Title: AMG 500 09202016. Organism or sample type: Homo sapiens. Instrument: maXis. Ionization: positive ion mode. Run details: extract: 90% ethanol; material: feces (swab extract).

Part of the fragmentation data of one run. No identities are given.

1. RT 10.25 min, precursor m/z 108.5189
# 50-100%
106.0167,98.0139,97.0107,96.0123
# 15-50%
99.0298,99.0166,97.9489,93.0558,91.9646,90.9490,88.0070,87.0035,85.0102,76.9348

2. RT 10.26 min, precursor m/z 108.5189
# 50-100%
106.0134,97.0109,96.0109
# 15-50%
98.0072,97.9485,95.0126,74.9364
# 4-15%
106.1417

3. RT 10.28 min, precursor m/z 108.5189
# 50-100%
97.0111,96.0112
# 15-50%
87.0055
# 4-15%
106.0400,106.0163,100.0173,98.9510,95.9395,95.0117,94.0136,89.9646

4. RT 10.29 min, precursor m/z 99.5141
# 50-100%
97.0114,96.0104,87.0058
# 15-50%
88.0068
# 4-15%
98.0088
# 0-4%
78.0009

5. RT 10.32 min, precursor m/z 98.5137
# 50-100%
96.0107,87.0052
# 15-50%
97.0093
# 4-15%
95.0156,90.9464,88.0043,79.0017,77.9991,77.0067,74.9397

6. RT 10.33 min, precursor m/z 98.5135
# 50-100%
96.0091,87.0058
# 15-50%
97.0121
# 4-15%
95.0325,95.0091,92.9617,91.9594,89.0038,88.0272

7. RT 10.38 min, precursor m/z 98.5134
# 50-100%
96.0108,87.0057
# 15-50%
78.0013
# 4-15%
97.0107,95.0328,95.0134,90.9430,89.9523,87.0884,87.0354,86.0138,84.9510,81.9581

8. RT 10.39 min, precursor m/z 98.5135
# 50-100%
96.0111,87.0053
# 4-15%
90.9469,89.9362,79.0191

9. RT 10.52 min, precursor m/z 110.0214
# 50-100%
96.0109
# 15-50%
87.0030,86.0089
# 4-15%
99.0145,97.9548,95.0102,90.9503,87.0547,77.9999

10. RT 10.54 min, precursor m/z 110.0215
# 50-100%
96.0107,87.0070
# 15-50%
86.0068
# 4-15%
107.0209,103.0105,95.0155

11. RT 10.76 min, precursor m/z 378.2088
# 50-100%
355.1948
# 15-50%
375.1953,356.1856,351.1878,339.9067,337.1786,335.1735,334.7743,332.9839,331.2157,331.1575,317.1300,309.3487,303.8654,302.8062,283.1158,228.0787,227.8867,222.9371,203.0541,190.9828,186.9709,180.9964,173.8690,170.9732,166.9789,141.9932,81.0699

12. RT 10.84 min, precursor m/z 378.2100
# 50-100%
355.1924
# 15-50%
356.1958,353.1778,339.2164,335.1714,334.1361,329.1362,315.1687,308.9342,288.8750,265.8428,260.9017,259.9762,259.8317,223.8574,221.8483,214.0428,164.0444,146.9732,142.9958,138.9849,134.9889
# 4-15%
327.8145,193.0619,151.9782,146.0050,139.0213,137.9549

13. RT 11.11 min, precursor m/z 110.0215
# 50-100%
96.0116,87.0067
# 15-50%
90.0603,89.0036,86.0061
# 4-15%
101.0214,99.0126,95.0125,91.9483,90.9476

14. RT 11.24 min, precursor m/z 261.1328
# 50-100%
261.1310
# 4-15%
257.0504,254.8887,241.2359,233.8833,216.1577,215.0398,214.9270,213.9777,213.1370,208.8773,181.9254,165.1641,90.0574

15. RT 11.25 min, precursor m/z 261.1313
# 50-100%
261.1315
# 15-50%
258.0069
# 4-15%
259.1117,244.0974,231.1042,219.9896,216.1167,201.8812,191.0353,183.0441,162.8731,138.0430,109.9567

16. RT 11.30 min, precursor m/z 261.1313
# 50-100%
261.1313
# 4-15%
259.1154,257.9046,237.9544,236.9980,232.0353,229.1163,202.1049,184.9715,161.9458,141.0704,136.1208,128.9465,127.0397,126.0950,124.9790
# 0-4%
239.2220,224.1120,180.8895

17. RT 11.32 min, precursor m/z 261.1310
# 50-100%
261.1317
# 4-15%
259.1797,259.1140,239.0190,237.9471,236.9770,230.7646,213.9464,208.9709,200.1289,191.0045,160.9732,156.0816
# 0-4%
250.9129,181.0417

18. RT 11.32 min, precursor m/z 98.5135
# 50-100%
96.0109
# 15-50%
87.0066,77.9995
# 4-15%
97.0071

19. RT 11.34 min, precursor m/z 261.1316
# 50-100%
261.1331
# 4-15%
252.3040,247.1813,244.1322,242.1567,236.8891,226.8988,213.9741,196.9233,162.9306,156.0813,155.0264,130.0872

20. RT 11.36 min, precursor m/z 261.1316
# 50-100%
261.1319
# 4-15%
242.2263,237.0043,221.0978,201.9609,189.1326,146.9744,131.8996,130.0741,86.0997

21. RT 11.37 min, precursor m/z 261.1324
# 50-100%
261.1304
# 15-50%
148.9866
# 4-15%
258.1171,244.1625,237.8754,202.9650,163.9074,158.9339,118.9439,107.0488,105.0316

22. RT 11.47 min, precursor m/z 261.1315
# 50-100%
261.1300
# 15-50%
249.9144
# 4-15%
179.1152,163.1496

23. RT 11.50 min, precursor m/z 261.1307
# 50-100%
261.1310
# 4-15%
244.1594,237.9777,210.8915,198.1906,102.0639,87.0446
# 0-4%
239.0730

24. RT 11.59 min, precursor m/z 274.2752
# 50-100%
274.2711
# 15-50%
256.2698
# 4-15%
264.7261,258.1472,257.1540,255.2279,255.1592,249.9997,247.8455,216.1176,189.1621,159.1140,125.0869,123.1173,117.0686,88.0768,74.9601

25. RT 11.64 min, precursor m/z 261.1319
# 50-100%
261.1323
# 15-50%
259.1103,129.0730
# 4-15%
236.8820,222.0360

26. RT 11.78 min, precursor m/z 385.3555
# 50-100%
385.3583
# 15-50%
173.1070
# 4-15%
383.3442,351.3066,338.3507,205.1931,160.1006,147.0896
# 0-4%
349.3044,342.3005,337.1826,271.1756,268.2915,250.9937,231.1627,225.0382,221.1481,217.1409,209.0097,189.1650,185.9842,171.0783,159.0918,143.0759,123.0772,115.0726,107.0883,98.1032

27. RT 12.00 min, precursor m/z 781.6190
# 50-100%
781.6165
# 15-50%
184.0751
# 4-15%
284.2703,283.2658,189.0898
# 0-4%
778.6733,777.6808,738.4846,669.3257,607.5625,604.5989,522.5465,412.1024,365.1847,364.8427,309.2807,267.1840,264.2704,252.1198,187.1451,183.0677,175.1427,170.1375,168.1078,149.9533,133.1040,125.0012,114.0638

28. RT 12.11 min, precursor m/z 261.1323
# 50-100%
261.1296
# 15-50%
250.9208
# 4-15%
201.1726,174.0683,156.1835,123.0819,113.0977
# 0-4%
251.0216

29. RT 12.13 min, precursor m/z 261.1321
# 50-100%
261.1292
# 4-15%
259.1160,241.2612,198.1810

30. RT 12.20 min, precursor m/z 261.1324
# 50-100%
258.2827,242.8944,241.7857,239.2315,208.8785,158.1064

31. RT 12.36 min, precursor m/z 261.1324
# 50-100%
261.1324
# 15-50%
226.9011,143.1214
# 4-15%
244.1724,159.1112,154.9409,86.1006

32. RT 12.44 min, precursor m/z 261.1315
# 50-100%
261.1319
# 4-15%
249.9122,229.1470,228.8570,208.8859,199.1644,175.0598,121.1031
# 0-4%
226.8852

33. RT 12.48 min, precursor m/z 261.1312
# 50-100%
261.1333
# 4-15%
259.1119,234.1909,209.8722,208.8759,126.8984,123.9219,123.1180,113.9569

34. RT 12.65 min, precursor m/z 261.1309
# 50-100%
261.1314
# 15-50%
192.0555
# 4-15%
249.9094,237.9371,236.8838,208.8775,196.8610,87.0443

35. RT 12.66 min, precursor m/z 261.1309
# 50-100%
261.1306
# 4-15%
259.1138,249.9044,226.8931,208.8766,190.8758,184.9607,168.0824

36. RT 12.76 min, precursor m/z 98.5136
# 50-100%
96.0119,87.0059
# 15-50%
97.0101,88.0067,86.0067
# 4-15%
96.1105,95.0136,90.9482

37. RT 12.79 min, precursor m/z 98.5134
# 50-100%
97.0113,96.0095
# 15-50%
90.9481,88.0061,87.0048,74.9552
# 4-15%
96.0586,90.9600
